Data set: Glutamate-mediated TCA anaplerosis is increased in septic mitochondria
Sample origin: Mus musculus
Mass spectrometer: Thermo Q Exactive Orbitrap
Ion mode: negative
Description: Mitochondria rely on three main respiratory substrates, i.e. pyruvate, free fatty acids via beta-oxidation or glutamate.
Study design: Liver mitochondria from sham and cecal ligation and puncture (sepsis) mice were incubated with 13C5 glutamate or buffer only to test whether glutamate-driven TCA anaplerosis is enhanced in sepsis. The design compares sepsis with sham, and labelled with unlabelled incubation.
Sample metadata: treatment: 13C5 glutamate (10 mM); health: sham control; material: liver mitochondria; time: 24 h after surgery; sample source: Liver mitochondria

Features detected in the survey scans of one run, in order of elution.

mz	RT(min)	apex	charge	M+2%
357.240	28.67	2.0e5	-	-
385.224	28.68	1.5e6	1	-
604.364	28.68	3.2e5	-	-
320.224	28.68	2.8e5	-	-
309.208	28.68	2.7e5	-	-
309.154	28.69	1.4e6	1	-
204.176	28.70	6.0e5	-	-
311.224	28.70	5.4e5	-	-
255.199	28.70	3.3e5	-	-
276.161	28.71	6.3e5	1	-
465.228	28.71	4.4e5	1	18
229.182	28.72	2.3e5	-	-
183.140	28.73	2.8e5	-	-
266.214	28.73	2.5e5	-	-
302.235	28.74	1.8e6	1	-
115.921	28.74	1.2e6	-	-
298.203	28.74	5.6e5	1	-
140.108	28.74	4.8e5	-	-
292.165	28.74	2.2e5	-	-
427.319	28.74	1.9e5	-	-
284.268	28.76	3.9e6	-	-
253.182	28.76	6.3e5	-	-
253.143	28.76	5.5e5	-	-
254.049	28.76	2.8e5	-	-
258.244	28.76	2.3e5	-	-
277.146	28.76	2.1e5	-	-
367.298	28.76	2.1e5	-	-
281.224	28.77	2.3e5	-	-
646.579	28.77	2.1e5	-	-
313.239	28.78	1.1e6	1	-
615.459	28.78	4.0e5	1	-
287.224	28.78	2.3e5	-	-
351.222	28.79	2.7e5	-	-
265.130	28.80	2.7e5	-	-
248.167	28.81	1.1e6	1	-
252.198	28.81	3.5e5	-	-
774.564	28.81	2.9e5	-	-
284.224	28.82	3.1e5	-	-
192.140	28.82	2.1e5	-	-
255.227	28.83	3.0e6	-	-
